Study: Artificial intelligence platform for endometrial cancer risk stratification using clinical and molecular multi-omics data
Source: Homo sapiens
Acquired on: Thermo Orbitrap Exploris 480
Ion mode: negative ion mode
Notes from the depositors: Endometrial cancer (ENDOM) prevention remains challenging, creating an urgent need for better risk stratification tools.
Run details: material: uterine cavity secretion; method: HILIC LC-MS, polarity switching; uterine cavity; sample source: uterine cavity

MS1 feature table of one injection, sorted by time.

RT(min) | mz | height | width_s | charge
2.95 | 70.946 | 2.8e6 | 23 | -
2.95 | 142.973 | 2.5e6 | 22 | -
2.95 | 271.018 | 9.4e5 | 5 | -
2.95 | 144.030 | 8.6e5 | 11 | -
2.95 | 80.917 | 6.3e5 | 10 | -
2.95 | 199.001 | 6.2e5 | 9 | -
2.95 | 463.987 | 5.4e5 | 8 | -
2.95 | 840.001 | 4.6e5 | 13 | -
2.95 | 208.845 | 4.5e5 | 8 | -
2.95 | 407.281 | 4.0e5 | 7 | -
2.95 | 1050.018 | 4.0e5 | 4 | -
2.95 | 443.316 | 3.9e5 | 6 | -
2.95 | 357.981 | 3.8e5 | 15 | -
2.95 | 164.035 | 3.7e5 | 5 | -
2.95 | 76.016 | 3.5e5 | 5 | -
2.95 | 121.029 | 3.4e5 | 13 | -
2.95 | 288.769 | 2.8e5 | 6 | -
2.96 | 373.054 | 3.7e6 | 14 | 1
2.96 | 205.070 | 2.9e6 | 6 | -
2.96 | 465.359 | 2.7e6 | 10 | -
2.96 | 112.052 | 2.5e6 | 5 | -
2.96 | 490.362 | 1.6e6 | 8 | -
2.96 | 293.176 | 1.4e6 | 13 | -
2.96 | 263.090 | 1.1e6 | 6 | -
2.96 | 521.421 | 1.1e6 | 8 | -
2.96 | 339.254 | 9.9e5 | 16 | -
2.96 | 683.458 | 8.7e5 | 5 | -
2.96 | 250.948 | 8.2e5 | 9 | -
2.96 | 190.087 | 7.8e5 | 11 | -
2.96 | 479.278 | 7.3e5 | 9 | -
2.96 | 391.285 | 7.0e5 | 13 | -
2.96 | 520.409 | 7.0e5 | 7 | -
2.96 | 405.265 | 6.5e5 | 4 | -
2.96 | 694.001 | 6.2e5 | 9 | -
2.96 | 425.327 | 5.4e5 | 12 | -
2.96 | 245.093 | 5.4e5 | 24 | -
2.96 | 211.001 | 5.3e5 | 7 | -
2.96 | 449.327 | 5.1e5 | 12 | -
2.96 | 693.335 | 5.0e5 | 11 | -
2.96 | 365.210 | 4.9e5 | 11 | -
2.96 | 575.467 | 4.8e5 | 11 | -
2.96 | 298.752 | 4.7e5 | 3 | -
2.96 | 264.087 | 4.5e5 | 7 | -
2.96 | 321.094 | 4.3e5 | 5 | -
2.96 | 180.991 | 3.7e5 | 35 | -
2.96 | 341.269 | 3.1e5 | 3 | -
2.97 | 211.109 | 2.4e6 | 5 | -
2.97 | 72.943 | 2.1e6 | 12 | -
2.97 | 509.384 | 1.6e6 | 11 | 1
2.97 | 238.072 | 1.6e6 | 8 | -
2.97 | 399.327 | 1.1e6 | 9 | -
2.97 | 308.187 | 9.7e5 | 12 | -
2.97 | 197.808 | 9.5e5 | 13 | -
2.97 | 135.024 | 8.8e5 | 5 | -
2.97 | 214.020 | 8.6e5 | 15 | -
2.97 | 179.997 | 8.1e5 | 7 | -
2.97 | 229.012 | 7.3e5 | 11 | -
2.97 | 351.254 | 6.9e5 | 13 | -
2.97 | 282.778 | 6.7e5 | 9 | -
2.97 | 556.276 | 6.3e5 | 5 | -
2.97 | 484.372 | 6.1e5 | 11 | -
2.97 | 286.925 | 6.0e5 | 7 | -
2.97 | 213.088 | 5.9e5 | 12 | -
2.97 | 568.466 | 5.9e5 | 9 | -
2.97 | 187.007 | 5.3e5 | 7 | -
2.97 | 461.991 | 4.5e5 | 7 | 3
2.97 | 303.217 | 4.3e5 | 5 | -
2.97 | 836.507 | 4.1e5 | 9 | -
2.97 | 533.288 | 3.9e5 | 4 | -
2.97 | 219.175 | 3.8e5 | 5 | -
2.97 | 216.017 | 2.9e5 | 12 | -
2.98 | 288.778 | 3.6e6 | 64 | -
2.98 | 140.976 | 3.1e6 | 22 | -
2.98 | 309.171 | 2.9e6 | 15 | 1
2.98 | 228.009 | 2.1e6 | 11 | -
2.98 | 87.973 | 1.8e6 | 22 | -
2.98 | 304.045 | 1.8e6 | 7 | -
2.98 | 304.040 | 1.8e6 | 9 | -
2.98 | 89.970 | 1.3e6 | 24 | -
2.98 | 148.028 | 1.3e6 | 8 | -
2.98 | 221.155 | 1.1e6 | 11 | -
2.98 | 158.061 | 9.2e5 | 7 | -
2.98 | 1052.016 | 9.1e5 | 5 | -
2.98 | 694.667 | 8.7e5 | 9 | -
2.98 | 150.887 | 8.5e5 | 9 | -
2.98 | 288.922 | 6.6e5 | 8 | -
2.98 | 409.986 | 6.0e5 | 11 | -
2.98 | 513.415 | 5.5e5 | 5 | -
2.98 | 199.805 | 4.9e5 | 6 | -
2.98 | 190.036 | 4.4e5 | 8 | -
2.98 | 359.125 | 4.1e5 | 8 | -
2.98 | 315.254 | 4.1e5 | 5 | -
2.98 | 379.285 | 4.1e5 | 7 | -
2.98 | 517.323 | 4.0e5 | 12 | -
2.98 | 154.037 | 3.4e5 | 5 | -
2.99 | 266.089 | 3.3e6 | 9 | -
2.99 | 439.343 | 1.5e6 | 8 | 1
2.99 | 75.517 | 1.5e6 | 8 | -
2.99 | 236.105 | 1.5e6 | 13 | -
2.99 | 193.979 | 1.3e6 | 22 | -
2.99 | 461.327 | 1.2e6 | 11 | -
2.99 | 268.801 | 1.2e6 | 11 | -
2.99 | 531.273 | 9.7e5 | 5 | -
2.99 | 838.004 | 9.6e5 | 12 | 1
2.99 | 466.362 | 9.6e5 | 8 | -
2.99 | 128.035 | 9.4e5 | 7 | -
2.99 | 152.884 | 8.7e5 | 9 | -
2.99 | 540.435 | 8.5e5 | 13 | -
2.99 | 357.222 | 8.2e5 | 4 | -
2.99 | 589.447 | 7.8e5 | 9 | -
2.99 | 214.145 | 7.3e5 | 9 | -
2.99 | 286.772 | 6.9e5 | 7 | -
2.99 | 462.989 | 6.7e5 | 19 | -
2.99 | 78.919 | 6.6e5 | 9 | -
2.99 | 609.472 | 5.8e5 | 9 | -
2.99 | 735.521 | 5.7e5 | 12 | -
2.99 | 946.010 | 5.4e5 | 14 | -
2.99 | 451.342 | 5.3e5 | 10 | -
2.99 | 557.457 | 5.3e5 | 7 | -
2.99 | 261.007 | 5.2e5 | 13 | -
2.99 | 243.055 | 4.8e5 | 6 | -
2.99 | 248.979 | 4.7e5 | 16 | -
2.99 | 553.410 | 4.6e5 | 11 | -
2.99 | 607.457 | 4.3e5 | 15 | -
2.99 | 515.374 | 4.2e5 | 7 | -
2.99 | 389.270 | 4.2e5 | 7 | -
2.99 | 566.450 | 4.0e5 | 7 | -
2.99 | 450.207 | 4.0e5 | 4 | -
3.00 | 595.406 | 2.0e6 | 6 | 1
3.00 | 535.400 | 1.8e6 | 28 | 1
3.00 | 533.385 | 1.2e6 | 12 | -
3.00 | 682.420 | 1.2e6 | 5 | -
3.00 | 567.463 | 1.0e6 | 11 | -
3.00 | 229.065 | 9.9e5 | 7 | -
3.00 | 197.973 | 9.0e5 | 22 | -
3.00 | 455.337 | 8.1e5 | 6 | -
3.00 | 356.982 | 5.6e5 | 17 | -
3.00 | 363.254 | 5.3e5 | 11 | -
3.00 | 227.104 | 5.3e5 | 10 | -
3.00 | 357.109 | 5.1e5 | 11 | -
3.00 | 523.436 | 5.0e5 | 7 | -
3.00 | 325.238 | 3.7e5 | 9 | -
3.00 | 126.002 | 3.6e5 | 6 | -
3.01 | 538.419 | 2.4e6 | 14 | -
3.01 | 445.296 | 2.2e6 | 6 | 1
3.01 | 509.288 | 2.2e6 | 6 | 1
3.01 | 435.312 | 1.4e6 | 9 | 1
3.01 | 319.264 | 8.4e5 | 9 | -
3.01 | 677.246 | 8.2e5 | 7 | 1
3.01 | 551.395 | 8.2e5 | 8 | -
3.01 | 300.749 | 6.7e5 | 9 | -
3.01 | 270.133 | 6.1e5 | 12 | -
3.01 | 108.920 | 5.5e5 | 18 | -
3.01 | 314.241 | 4.9e5 | 15 | -
3.01 | 382.485 | 4.5e5 | 9 | -
3.01 | 403.114 | 4.4e5 | 5 | -
3.01 | 401.342 | 3.9e5 | 3 | -
3.01 | 267.073 | 3.6e5 | 7 | -
3.01 | 481.322 | 3.1e5 | 11 | -
3.02 | 306.069 | 3.1e6 | 9 | 1
3.02 | 539.432 | 2.3e6 | 14 | -
3.02 | 282.088 | 2.0e6 | 6 | -
3.02 | 507.272 | 1.9e6 | 3 | -
3.02 | 144.970 | 1.2e6 | 20 | -
3.02 | 284.775 | 1.2e6 | 7 | -
3.02 | 296.104 | 1.1e6 | 5 | -
3.02 | 135.051 | 1.0e6 | 9 | -
3.02 | 441.358 | 9.0e5 | 6 | -
3.02 | 203.083 | 8.2e5 | 13 | -
3.02 | 326.110 | 8.2e5 | 7 | -
3.02 | 944.012 | 7.5e5 | 16 | -
3.02 | 453.322 | 7.0e5 | 9 | -
3.02 | 216.124 | 6.6e5 | 5 | -
3.02 | 337.238 | 6.5e5 | 9 | -
3.02 | 125.946 | 6.2e5 | 22 | -
3.02 | 451.306 | 5.7e5 | 10 | -
3.02 | 499.656 | 5.4e5 | 9 | -
3.02 | 349.238 | 5.4e5 | 10 | -
3.02 | 449.364 | 5.1e5 | 10 | -
3.02 | 156.103 | 5.0e5 | 5 | -
3.02 | 76.017 | 4.9e5 | 6 | -
3.02 | 315.098 | 4.9e5 | 11 | -
3.02 | 172.052 | 4.9e5 | 10 | -
3.02 | 445.987 | 4.8e5 | 7 | -
3.02 | 1053.011 | 4.3e5 | 5 | 1
3.02 | 302.746 | 4.2e5 | 9 | -
3.04 | 195.976 | 1.9e6 | 22 | -
3.04 | 333.207 | 1.2e6 | 8 | -
3.04 | 290.775 | 1.2e6 | 44 | -
3.04 | 230.103 | 6.5e5 | 6 | -
3.04 | 106.923 | 6.0e5 | 14 | -
3.04 | 377.269 | 5.9e5 | 11 | -
3.04 | 713.222 | 5.7e5 | 8 | -
3.04 | 467.337 | 5.2e5 | 7 | -
3.04 | 171.056 | 5.2e5 | 8 | -
3.04 | 563.431 | 4.9e5 | 14 | -
3.04 | 203.129 | 4.6e5 | 5 | -
3.04 | 531.369 | 4.3e5 | 11 | -
3.04 | 188.035 | 4.2e5 | 6 | -
3.04 | 545.204 | 4.1e5 | 18 | -
3.04 | 487.343 | 3.7e5 | 11 | -
3.05 | 269.129 | 3.2e6 | 11 | -
3.05 | 313.119 | 2.7e6 | 9 | 1
3.05 | 639.432 | 1.9e6 | 6 | 1
3.05 | 231.114 | 1.9e6 | 7 | -
3.05 | 631.241 | 1.8e6 | 7 | 1
3.05 | 116.051 | 1.1e6 | 7 | -
3.05 | 726.446 | 1.0e6 | 5 | -
3.05 | 457.353 | 1.0e6 | 12 | -
3.05 | 353.270 | 7.8e5 | 11 | -
3.05 | 123.949 | 6.2e5 | 17 | -
3.05 | 115.015 | 4.6e5 | 5 | -
3.05 | 534.387 | 4.3e5 | 5 | -
3.05 | 323.223 | 4.2e5 | 14 | -
3.05 | 328.484 | 4.1e5 | 8 | -
3.05 | 241.098 | 3.8e5 | 7 | -
3.05 | 1050.020 | 3.5e5 | 9 | -
3.05 | 200.014 | 3.4e5 | 7 | -
3.05 | 408.156 | 3.3e5 | 4 | -
3.05 | 235.072 | 3.2e5 | 3 | -
3.05 | 272.795 | 2.9e5 | 9 | -
3.06 | 72.943 | 2.0e6 | 11 | -
3.06 | 287.140 | 9.7e5 | 10 | -
3.06 | 165.067 | 4.4e5 | 3 | -
3.06 | 249.006 | 4.4e5 | 5 | -
3.06 | 836.675 | 3.8e5 | 6 | -
3.06 | 461.990 | 3.0e5 | 6 | -
3.07 | 255.114 | 1.1e6 | 17 | -
3.07 | 209.057 | 9.0e5 | 8 | -
3.07 | 98.025 | 6.5e5 | 5 | -
3.07 | 404.136 | 6.1e5 | 10 | -
3.07 | 498.990 | 5.9e5 | 4 | -
3.07 | 174.059 | 4.6e5 | 5 | -
3.07 | 943.514 | 4.0e5 | 5 | -
3.07 | 978.682 | 3.1e5 | 6 | -
3.08 | 177.128 | 2.0e6 | 6 | -
3.08 | 112.986 | 7.9e5 | 11 | -
3.08 | 770.471 | 5.6e5 | 5 | -
3.08 | 485.384 | 4.5e5 | 8 | -
3.08 | 409.295 | 3.9e5 | 7 | -
3.08 | 711.489 | 3.5e5 | 3 | -
3.08 | 837.340 | 3.4e5 | 7 | -
3.09 | 153.001 | 1.3e6 | 3 | -
3.09 | 421.226 | 4.8e5 | 3 | -
3.09 | 430.297 | 4.8e5 | 5 | -
3.10 | 106.981 | 2.4e6 | 5 | -
3.10 | 75.009 | 1.7e6 | 53 | -
3.10 | 329.482 | 5.3e5 | 17 | -
3.10 | 515.992 | 5.1e5 | 5 | -
3.10 | 330.092 | 4.5e5 | 5 | -
3.10 | 498.325 | 4.3e5 | 8 | -
3.10 | 464.986 | 3.7e5 | 9 | -
3.10 | 303.138 | 3.2e5 | 5 | -
3.10 | 784.337 | 2.8e5 | 3 | -
3.11 | 248.002 | 3.4e6 | 7 | -
3.11 | 204.012 | 2.3e6 | 7 | -
3.11 | 161.072 | 1.4e6 | 7 | -
3.11 | 116.035 | 1.0e6 | 17 | -
3.11 | 239.050 | 8.1e5 | 8 | -
3.11 | 345.279 | 5.8e5 | 13 | -
3.11 | 945.510 | 4.1e5 | 7 | -
3.11 | 500.321 | 3.6e5 | 9 | -
3.11 | 427.654 | 3.3e5 | 5 | -
3.11 | 696.663 | 2.9e5 | 4 | -
3.12 | 313.238 | 2.2e6 | 15 | -
3.12 | 206.028 | 4.9e5 | 9 | -
3.12 | 980.013 | 3.6e5 | 3 | -
3.12 | 100.040 | 3.4e5 | 4 | -
3.13 | 223.134 | 2.3e6 | 7 | -
3.13 | 321.095 | 9.8e5 | 6 | -
3.13 | 357.207 | 4.5e5 | 6 | -
3.13 | 179.144 | 4.1e5 | 6 | -
3.14 | 301.119 | 7.4e5 | 3 | -
3.14 | 271.166 | 5.2e5 | 6 | -
3.14 | 295.228 | 5.0e5 | 14 | -
3.16 | 290.103 | 9.9e5 | 4 | -
3.16 | 382.053 | 6.9e5 | 5 | -
3.16 | 541.960 | 4.4e5 | 7 | -
3.16 | 543.957 | 3.1e5 | 5 | -
3.17 | 339.048 | 3.9e6 | 4 | 1
3.17 | 326.994 | 3.7e6 | 2 | -
3.17 | 219.077 | 3.6e6 | 3 | -
3.17 | 156.012 | 3.6e6 | 4 | -
3.17 | 80.965 | 3.5e6 | 3 | -
3.17 | 96.999 | 3.1e6 | 4 | -
3.17 | 222.977 | 2.6e6 | 5 | -
3.17 | 195.008 | 2.5e6 | 3 | 1
3.17 | 245.021 | 2.3e6 | 4 | -
3.17 | 129.056 | 2.2e6 | 9 | -
3.17 | 211.958 | 2.2e6 | 3 | -
3.17 | 484.002 | 2.2e6 | 6 | 1
3.17 | 140.035 | 2.2e6 | 3 | -
3.17 | 147.069 | 2.1e6 | 2 | -
3.17 | 314.103 | 2.0e6 | 4 | -
3.17 | 510.253 | 1.8e6 | 5 | -
3.17 | 258.992 | 1.7e6 | 3 | -
3.17 | 683.458 | 1.7e6 | 5 | 1
3.17 | 248.093 | 1.6e6 | 8 | -
3.17 | 208.007 | 1.5e6 | 5 | -
3.17 | 219.124 | 1.5e6 | 4 | -
3.17 | 138.056 | 1.5e6 | 3 | -
3.17 | 358.093 | 1.5e6 | 5 | -
3.17 | 186.041 | 1.5e6 | 2 | -
3.17 | 354.983 | 1.4e6 | 8 | 1
3.17 | 277.156 | 1.4e6 | 5 | -
3.17 | 365.027 | 1.4e6 | 5 | -
3.17 | 227.013 | 1.3e6 | 4 | -
3.17 | 206.082 | 1.3e6 | 6 | -
3.17 | 216.088 | 1.2e6 | 3 | -
3.17 | 365.269 | 1.2e6 | 18 | 1
3.17 | 188.056 | 1.1e6 | 5 | -
3.17 | 197.045 | 1.1e6 | 3 | -
3.17 | 171.030 | 1.1e6 | 3 | -
3.17 | 119.050 | 9.9e5 | 3 | -
3.17 | 159.056 | 9.3e5 | 9 | -
3.17 | 481.280 | 9.1e5 | 5 | -
3.17 | 142.087 | 8.6e5 | 3 | -
3.17 | 218.082 | 8.2e5 | 6 | -
3.17 | 601.034 | 8.1e5 | 2 | -
3.17 | 295.111 | 7.8e5 | 5 | -
3.17 | 124.007 | 7.4e5 | 3 | -
3.17 | 178.987 | 7.2e5 | 3 | -
3.17 | 175.088 | 7.0e5 | 3 | -
3.17 | 426.043 | 6.9e5 | 5 | -
3.17 | 307.021 | 6.9e5 | 5 | -
3.17 | 432.312 | 6.5e5 | 3 | -
3.17 | 142.051 | 6.4e5 | 8 | -
3.17 | 407.280 | 6.1e5 | 10 | -
3.17 | 158.118 | 5.8e5 | 3 | -
3.17 | 100.004 | 5.3e5 | 41 | -
3.17 | 211.034 | 5.1e5 | 5 | -
3.17 | 329.114 | 5.1e5 | 11 | -
3.17 | 172.098 | 4.9e5 | 3 | -
3.17 | 278.031 | 4.9e5 | 4 | -
3.17 | 166.984 | 4.4e5 | 18 | -
3.17 | 129.997 | 4.3e5 | 9 | -
3.17 | 127.040 | 4.2e5 | 9 | -
3.17 | 195.139 | 3.7e5 | 3 | -
3.17 | 422.986 | 3.6e5 | 5 | -
3.17 | 281.026 | 3.4e5 | 5 | -
3.17 | 242.790 | 2.9e5 | 8 | -
3.18 | 96.922 | 3.7e6 | 24 | -
3.18 | 135.895 | 3.0e6 | 4 | -
3.18 | 220.003 | 2.2e6 | 3 | -
3.18 | 237.091 | 2.0e6 | 3 | -
3.18 | 132.900 | 1.9e6 | 4 | -
3.18 | 301.043 | 1.9e6 | 12 | -
3.18 | 512.269 | 1.8e6 | 3 | 1
3.18 | 208.028 | 1.7e6 | 5 | -
3.18 | 353.233 | 1.6e6 | 6 | 1
3.18 | 137.892 | 1.3e6 | 3 | -
3.18 | 172.040 | 1.1e6 | 6 | -
3.18 | 197.093 | 1.1e6 | 9 | -
3.18 | 471.242 | 1.1e6 | 3 | -
3.18 | 397.223 | 1.1e6 | 5 | -
3.18 | 507.369 | 1.0e6 | 10 | -
3.18 | 153.868 | 1.0e6 | 5 | -
3.18 | 155.865 | 9.3e5 | 4 | -
3.18 | 198.017 | 9.2e5 | 27 | -
3.18 | 119.035 | 9.2e5 | 23 | -
3.18 | 173.036 | 9.1e5 | 14 | -
3.18 | 189.067 | 8.7e5 | 5 | -
3.18 | 371.244 | 8.5e5 | 11 | -
3.18 | 112.896 | 7.9e5 | 7 | -
3.18 | 160.040 | 7.8e5 | 5 | -
3.18 | 161.009 | 6.8e5 | 8 | -
3.18 | 238.039 | 6.4e5 | 3 | -
3.18 | 145.014 | 6.2e5 | 9 | -
3.18 | 450.259 | 6.1e5 | 5 | -
3.18 | 282.029 | 5.7e5 | 4 | -
3.18 | 233.057 | 5.6e5 | 8 | -
3.18 | 125.036 | 5.1e5 | 9 | -
3.18 | 190.036 | 5.0e5 | 9 | -
3.18 | 393.228 | 5.0e5 | 14 | -
3.18 | 499.976 | 5.0e5 | 5 | -
3.18 | 293.212 | 4.6e5 | 9 | -
3.18 | 299.186 | 4.6e5 | 9 | -
3.18 | 477.322 | 4.6e5 | 23 | -
3.18 | 130.087 | 4.5e5 | 5 | -
3.18 | 447.312 | 4.2e5 | 7 | -
3.18 | 361.274 | 3.8e5 | 4 | -
3.18 | 155.046 | 3.6e5 | 22 | -
3.18 | 279.048 | 3.6e5 | 9 | -
3.18 | 377.233 | 3.1e5 | 7 | -
3.18 | 175.025 | 2.8e5 | 6 | -
3.19 | 117.056 | 2.7e6 | 4 | -
3.19 | 481.353 | 2.7e6 | 9 | 1
3.19 | 251.078 | 2.0e6 | 6 | -
3.19 | 483.369 | 1.6e6 | 8 | -
3.19 | 369.228 | 1.2e6 | 17 | -
3.19 | 342.239 | 1.1e6 | 5 | -
3.19 | 227.044 | 1.0e6 | 18 | -
3.19 | 511.400 | 1.0e6 | 6 | -
3.19 | 161.036 | 8.2e5 | 18 | -
3.19 | 248.023 | 7.8e5 | 5 | -
3.19 | 140.986 | 7.7e5 | 9 | -
3.19 | 158.939 | 7.0e5 | 5 | -
3.19 | 533.091 | 6.2e5 | 10 | -
3.19 | 179.997 | 6.1e5 | 11 | -
3.19 | 84.009 | 5.6e5 | 27 | -
